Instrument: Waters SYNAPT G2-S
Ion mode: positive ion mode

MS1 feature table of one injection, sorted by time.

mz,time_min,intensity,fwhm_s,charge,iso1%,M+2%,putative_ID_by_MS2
210.055,3.71,1.4e4,17,2,22,-,
219.060,3.71,1.3e4,17,2,25,-,
283.133,3.71,1.2e4,29,-,-,-,
377.091,3.71,1.2e4,17,-,-,-,
201.128,3.71,1.0e4,13,-,-,-,
443.129,3.71,1.0e4,34,1,20,-,
171.118,3.71,9.4e3,17,-,-,-,
394.034,3.71,7.9e3,17,1,17,-,
237.127,3.71,6.4e3,29,-,-,-,
225.127,3.71,6.0e3,24,-,-,-,
438.121,3.71,5.6e3,12,-,-,-,
255.139,3.71,5.3e3,20,-,-,-,
842.288,3.71,4.5e3,20,-,-,-,
172.976,3.71,4.0e3,17,-,-,-,
497.125,3.71,4.0e3,22,-,-,-,
319.062,3.71,3.5e3,29,-,-,-,
433.110,3.77,1.2e4,25,1,21,-,
273.076,3.77,1.0e4,16,-,-,-,
481.131,3.77,8.8e3,20,-,-,-,
259.095,3.77,8.5e3,17,-,-,-,
275.089,3.77,7.9e3,20,-,-,-,
233.117,3.77,4.5e3,20,-,-,-,
189.092,3.77,4.3e3,25,-,-,-,
407.167,3.85,3.6e4,24,-,-,-,
103.055,3.85,3.5e4,16,-,-,-,
275.128,3.85,8.1e3,17,-,-,-,
118.066,3.85,4.7e3,24,-,-,-,
425.145,3.85,3.9e3,25,-,-,-,
421.111,3.85,3.5e3,25,-,-,-,
421.147,3.91,2.7e6,17,1,18,3,
245.115,3.91,6.2e5,12,-,-,-,
159.117,3.91,5.9e5,17,1,11,-,C12H15+
205.123,3.91,3.5e5,12,-,-,-,
163.076,3.91,2.1e5,12,-,-,-,C10H11O2+
117.070,3.91,1.9e5,17,1,9,-,
617.216,3.91,8.1e4,16,-,-,-,
416.191,3.91,7.0e4,24,-,-,-,
107.050,3.91,4.6e4,12,-,-,-,
115.055,3.91,3.9e4,17,-,-,-,
131.086,3.91,3.7e4,17,-,-,-,
147.081,3.91,3.7e4,17,-,-,-,
129.070,3.91,3.4e4,17,-,-,-,
177.091,3.91,3.2e4,24,-,-,-,
317.138,3.91,3.1e4,17,-,-,-,
119.086,3.91,2.3e4,17,-,-,-,
128.063,3.91,2.0e4,17,-,-,-,
187.112,3.91,1.4e4,25,-,-,-,
409.133,3.91,1.4e4,16,-,-,-,
183.117,3.91,1.4e4,17,-,-,-,
841.284,3.91,1.1e4,20,-,-,-,
452.076,3.91,1.1e4,17,1,30,-,
105.070,3.91,8.7e3,17,-,-,-,
263.106,3.91,7.9e3,20,-,-,-,
399.164,3.91,7.7e3,20,1,20,-,
157.102,3.91,7.2e3,17,-,-,-,
439.121,3.91,6.6e3,17,-,-,-,
116.061,3.91,6.6e3,25,-,-,-,
130.076,3.91,6.5e3,20,-,-,-,
235.112,3.91,5.8e3,20,-,-,-,
143.086,3.91,5.7e3,20,-,-,-,
135.081,3.91,5.6e3,17,-,-,-,
155.086,3.91,4.9e3,17,-,-,-,
145.065,3.91,4.7e3,17,-,-,-,
141.070,3.91,4.6e3,17,-,-,-,
141.019,3.91,4.5e3,53,-,-,-,
335.149,3.91,4.3e3,17,-,-,-,
267.097,3.91,4.3e3,20,-,-,-,
153.070,3.91,3.8e3,24,-,-,-,
177.128,3.97,2.0e4,16,-,-,-,
833.282,3.97,9.8e3,16,1,37,-,
261.080,3.97,5.4e3,20,-,-,-,
624.206,3.97,5.1e3,37,-,-,-,
395.134,4.11,2.7e5,17,1,18,3,
191.107,4.11,2.2e5,29,1,11,1,
847.261,4.11,1.2e5,17,1,39,-,
377.123,4.11,4.1e4,17,1,16,-,
359.113,4.11,2.8e4,17,1,20,-,
226.050,4.11,2.3e4,17,2,19,-,
274.201,4.11,1.9e4,32,-,-,-,
495.183,4.11,1.7e4,29,-,-,-,
265.105,4.11,1.7e4,17,1,12,-,
417.115,4.11,1.5e4,17,-,-,-,
317.070,4.11,1.4e4,17,-,-,-,
331.118,4.11,1.4e4,17,1,21,-,
333.131,4.11,1.0e4,20,-,-,-,
303.123,4.11,9.7e3,17,-,-,-,
391.070,4.11,8.5e3,17,-,-,-,
349.128,4.11,8.0e3,17,-,-,-,
457.108,4.11,7.6e3,17,1,27,-,
358.050,4.11,5.1e3,17,-,-,-,
159.039,4.11,5.1e3,17,-,-,-,
313.107,4.11,5.1e3,17,-,-,-,
203.047,4.11,4.5e3,17,-,-,-,
433.080,4.11,4.4e3,17,-,-,-,
469.064,4.11,4.2e3,22,-,-,-,
430.034,4.11,4.0e3,12,-,-,-,
402.040,4.11,3.9e3,17,-,-,-,
328.212,4.19,1.9e4,17,-,-,-,
409.146,4.19,5.4e3,17,-,-,-,
285.185,4.25,1.8e4,24,-,-,-,
